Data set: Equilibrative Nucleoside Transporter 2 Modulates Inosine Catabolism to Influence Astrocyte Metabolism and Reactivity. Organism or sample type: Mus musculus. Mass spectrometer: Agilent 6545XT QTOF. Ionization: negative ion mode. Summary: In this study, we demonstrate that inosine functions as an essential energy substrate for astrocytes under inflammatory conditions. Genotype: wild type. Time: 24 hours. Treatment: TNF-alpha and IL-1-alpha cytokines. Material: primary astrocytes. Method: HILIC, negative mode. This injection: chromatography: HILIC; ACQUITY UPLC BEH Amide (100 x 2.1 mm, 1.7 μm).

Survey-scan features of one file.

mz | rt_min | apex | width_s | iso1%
79.0 | 9.95 | 1.1e3 | 5 | -
463.1 | 9.99 | 3.9e2 | 12 | -
120.0 | 9.99 | 4.6e2 | 18 | -
234.9 | 9.99 | 3.7e2 | 49 | -
66.0 | 10.02 | 4.1e2 | 45 | -
467.0 | 10.09 | 4.5e2 | 14 | -
463.0 | 10.13 | 3.7e2 | 7 | -
167.0 | 10.14 | 4.7e2 | 213 | -
197.0 | 10.15 | 1.9e3 | 33 | -
79.0 | 10.15 | 9.7e2 | 15 | -
83.0 | 10.17 | 3.8e2 | 18 | -
463.0 | 10.19 | 4.1e2 | 3 | -
120.0 | 10.19 | 4.3e2 | 14 | -
467.0 | 10.22 | 3.6e2 | 8 | -
467.0 | 10.33 | 4.5e2 | 27 | -
79.0 | 10.34 | 9.4e2 | 10 | -
137.9 | 10.34 | 3.6e2 | 4 | -
120.0 | 10.35 | 3.8e2 | 5 | -
608.1 | 10.38 | 3.6e2 | 6 | -
463.1 | 10.38 | 5.1e2 | 12 | -
301.0 | 10.40 | 3.7e2 | 11 | -
197.0 | 10.42 | 1.8e3 | 23 | -
116.9 | 10.43 | 4.3e2 | 17 | -
62.0 | 10.48 | 4.2e2 | 2 | -
79.0 | 10.49 | 1.0e3 | 9 | -
463.0 | 10.52 | 4.1e2 | 7 | -
79.0 | 10.56 | 7.5e2 | 4 | -
120.0 | 10.59 | 4.3e2 | 15 | -
79.0 | 10.63 | 6.4e2 | 5 | -
456.0 | 10.66 | 4.1e2 | 7 | -
463.0 | 10.67 | 4.4e2 | 9 | -
463.0 | 10.69 | 4.0e2 | 3 | -
79.0 | 10.71 | 8.3e2 | 10 | -
467.1 | 10.73 | 4.2e2 | 16 | -
489.1 | 10.75 | 3.8e2 | 15 | -
463.1 | 10.76 | 5.0e2 | 12 | -
272.1 | 10.77 | 3.9e2 | 11 | -
468.7 | 10.78 | 3.7e2 | 7 | -
120.0 | 10.84 | 4.1e2 | 7 | -
468.7 | 10.86 | 3.7e2 | 9 | -
79.0 | 10.87 | 9.3e2 | 9 | -
312.1 | 10.88 | 3.7e2 | 4 | -
372.1 | 10.88 | 3.7e2 | 19 | -
120.0 | 10.91 | 4.0e2 | 3 | -
79.0 | 10.94 | 6.3e2 | 6 | -
456.1 | 10.94 | 4.0e2 | 12 | -
463.0 | 10.96 | 4.9e2 | 3 | -
97.0 | 10.96 | 4.2e2 | 28 | -
197.0 | 10.98 | 1.7e3 | 60 | -
232.9 | 10.99 | 2.7e3 | 234 | -
292.9 | 10.99 | 9.2e2 | 186 | -
466.8 | 11.01 | 5.1e2 | 21 | -
120.0 | 11.01 | 4.8e2 | 13 | -
234.9 | 11.03 | 3.9e2 | 39 | -
79.0 | 11.03 | 7.9e2 | 5 | -
451.6 | 11.05 | 4.1e2 | 4 | -
79.0 | 11.06 | 7.5e2 | 2 | -
66.0 | 11.07 | 3.8e2 | 25 | -
265.1 | 11.13 | 8.8e2 | 235 | -
120.0 | 11.15 | 5.3e2 | 8 | -
467.1 | 11.15 | 5.3e2 | 28 | -
462.6 | 11.15 | 4.3e2 | 16 | -
79.0 | 11.23 | 8.4e2 | 6 | -
462.9 | 11.23 | 6.1e2 | 40 | -
120.0 | 11.27 | 4.9e2 | 3 | -
79.0 | 11.28 | 8.2e2 | 8 | -
347.1 | 11.28 | 3.8e2 | 22 | -
462.5 | 11.30 | 4.1e2 | 14 | -
455.8 | 11.31 | 3.9e2 | 54 | -
396.9 | 11.33 | 7.4e2 | 15 | -
467.0 | 11.33 | 5.8e2 | 24 | -
257.0 | 11.33 | 7.7e2 | 168 | -
463.0 | 11.33 | 6.0e2 | 6 | -
471.2 | 11.34 | 3.8e2 | 17 | -
97.0 | 11.35 | 4.1e2 | 12 | -
445.1 | 11.36 | 3.6e2 | 5 | -
258.9 | 11.37 | 6.8e2 | 154 | -
66.0 | 11.37 | 4.0e2 | 13 | -
301.0 | 11.38 | 5.2e2 | 2 | -
360.9 | 11.38 | 4.9e2 | 25 | -
79.0 | 11.38 | 9.0e2 | 7 | -
337.9 | 11.38 | 4.6e2 | 34 | -
120.0 | 11.39 | 6.4e2 | 13 | -
489.7 | 11.39 | 5.2e2 | 54 | -
423.1 | 11.40 | 4.4e2 | 11 | -
426.6 | 11.40 | 3.8e2 | 33 | -
312.1 | 11.41 | 4.2e2 | 13 | -
396.9 | 11.42 | 7.7e2 | 6 | -
336.9 | 11.43 | 1.9e3 | 26 | -
208.0 | 11.44 | 8.2e2 | 40 | -
335.9 | 11.44 | 5.0e2 | 24 | -
347.1 | 11.44 | 4.1e2 | 9 | -
426.1 | 11.45 | 9.0e2 | 37 | -
462.7 | 11.45 | 5.1e2 | 28 | -
259.6 | 11.46 | 1.5e3 | 87 | -
344.0 | 11.46 | 5.7e2 | 72 | -
237.6 | 11.46 | 5.1e2 | 33 | -
622.8 | 11.46 | 3.8e2 | 10 | -
478.4 | 11.47 | 4.5e2 | 13 | -
79.0 | 11.47 | 6.0e2 | 12 | -
260.1 | 11.47 | 5.8e2 | 70 | -
456.1 | 11.47 | 5.5e2 | 55 | -
544.8 | 11.47 | 5.2e2 | 56 | -
373.1 | 11.47 | 4.4e2 | 30 | -
404.1 | 11.47 | 4.3e2 | 40 | -
301.0 | 11.48 | 5.9e2 | 18 | -
79.0 | 11.48 | 4.6e2 | 28 | -
471.6 | 11.48 | 3.9e2 | 4 | -
445.1 | 11.48 | 3.9e2 | 6 | -
483.7 | 11.49 | 1.2e3 | 77 | -
147.0 | 11.49 | 1.0e3 | 8 | -
623.1 | 11.50 | 4.4e2 | 55 | -
550.4 | 11.51 | 5.7e2 | 34 | -
281.5 | 11.51 | 4.1e2 | 62 | -
489.1 | 11.52 | 6.6e2 | 58 | -
352.4 | 11.52 | 4.0e2 | 14 | -
234.0 | 11.52 | 7.1e2 | 100 | -
347.1 | 11.52 | 4.0e2 | 3 | -
282.7 | 11.52 | 3.8e2 | 10 | -
435.1 | 11.53 | 3.1e3 | 95 | -
463.0 | 11.53 | 6.7e2 | 6 | -
467.0 | 11.53 | 5.9e2 | 20 | -
396.9 | 11.53 | 5.3e2 | 10 | -
456.3 | 11.53 | 4.8e2 | 25 | -
434.1 | 11.53 | 4.3e2 | 6 | -
312.0 | 11.54 | 4.5e2 | 4 | -
251.0 | 11.55 | 6.1e2 | 32 | -
608.1 | 11.55 | 6.0e2 | 79 | -
189.0 | 11.56 | 8.5e2 | 103 | -
436.1 | 11.56 | 7.6e2 | 63 | -
463.0 | 11.56 | 6.6e2 | 6 | -
381.7 | 11.56 | 4.9e2 | 40 | -
163.1 | 11.57 | 5.0e2 | 47 | -
484.4 | 11.57 | 4.3e2 | 65 | -
303.5 | 11.58 | 8.1e2 | 45 | -
490.1 | 11.58 | 4.8e2 | 54 | -
617.4 | 11.58 | 4.4e2 | 33 | -
475.1 | 11.58 | 4.2e2 | 10 | -
471.3 | 11.58 | 4.1e2 | 19 | -
468.7 | 11.59 | 5.7e2 | 56 | -
469.4 | 11.59 | 4.4e2 | 67 | -
164.0 | 11.60 | 1.8e3 | 63 | -
120.0 | 11.60 | 7.0e2 | 25 | -
489.4 | 11.60 | 6.9e2 | 65 | -
417.1 | 11.61 | 7.0e2 | 102 | -
617.1 | 11.61 | 5.6e2 | 76 | -
451.7 | 11.61 | 4.5e2 | 27 | -
484.1 | 11.62 | 8.8e2 | 64 | -
483.1 | 11.62 | 4.8e2 | 47 | -
234.0 | 11.62 | 8.5e2 | 4 | -
467.1 | 11.62 | 8.2e2 | 29 | -
463.4 | 11.62 | 5.2e2 | 34 | -
411.1 | 11.62 | 4.4e2 | 7 | -
545.1 | 11.62 | 4.1e2 | 22 | -
281.1 | 11.63 | 4.4e2 | 56 | -
347.1 | 11.63 | 4.4e2 | 10 | -
445.0 | 11.63 | 4.2e2 | 10 | -
477.7 | 11.64 | 1.0e3 | 61 | -
544.4 | 11.64 | 7.0e2 | 52 | -
233.0 | 11.66 | 4.7e2 | 139 | -
301.0 | 11.66 | 4.4e2 | 11 | -
483.4 | 11.67 | 1.1e3 | 89 | -
463.0 | 11.67 | 7.6e2 | 7 | -
477.4 | 11.68 | 5.7e2 | 84 | -
334.0 | 11.69 | 3.6e2 | 6 | -
252.0 | 11.70 | 1.1e3 | 61 | -
451.6 | 11.70 | 4.6e2 | 25 | -
471.3 | 11.70 | 4.1e2 | 10 | -
550.1 | 11.71 | 5.0e2 | 45 | -
372.1 | 11.71 | 4.6e2 | 62 | -
396.4 | 11.77 | 3.8e2 | 5 | -
234.0 | 11.77 | 9.2e2 | 8 | -
469.1 | 11.77 | 7.1e2 | 57 | -
147.0 | 11.79 | 1.1e3 | 108 | -
463.0 | 11.82 | 6.7e2 | 4 | -
347.1 | 11.82 | 3.9e2 | 24 | -
312.1 | 11.83 | 4.1e2 | 14 | -
463.4 | 11.84 | 4.0e2 | 15 | -
478.1 | 11.86 | 8.0e2 | 76 | -
272.1 | 11.86 | 4.6e2 | 75 | -
622.8 | 11.87 | 4.6e2 | 22 | -
471.3 | 11.87 | 4.4e2 | 10 | -
416.1 | 11.89 | 5.9e2 | 107 | -
478.4 | 11.89 | 4.3e2 | 49 | -
462.5 | 11.93 | 5.0e2 | 29 | -
467.1 | 11.97 | 6.0e2 | 28 | -
463.0 | 11.99 | 7.9e2 | 4 | -
175.0 | 12.00 | 4.1e2 | 5 | -
467.2 | 12.01 | 4.9e2 | 29 | -
467.3 | 12.02 | 5.0e2 | 5 | -
463.4 | 12.02 | 4.3e2 | 24 | -
120.0 | 12.04 | 5.3e2 | 20 | -
80.9 | 12.15 | 4.6e2 | 38 | -
98.9 | 12.21 | 2.4e4 | 55 | -
463.1 | 12.21 | 7.7e2 | 9 | -
467.3 | 12.21 | 3.7e2 | 2 | -
100.9 | 12.22 | 6.1e3 | 57 | -
483.1 | 12.25 | 3.8e2 | 10 | -
146.0 | 12.27 | 1.3e4 | 320 | -
83.0 | 12.35 | 1.2e3 | 54 | -
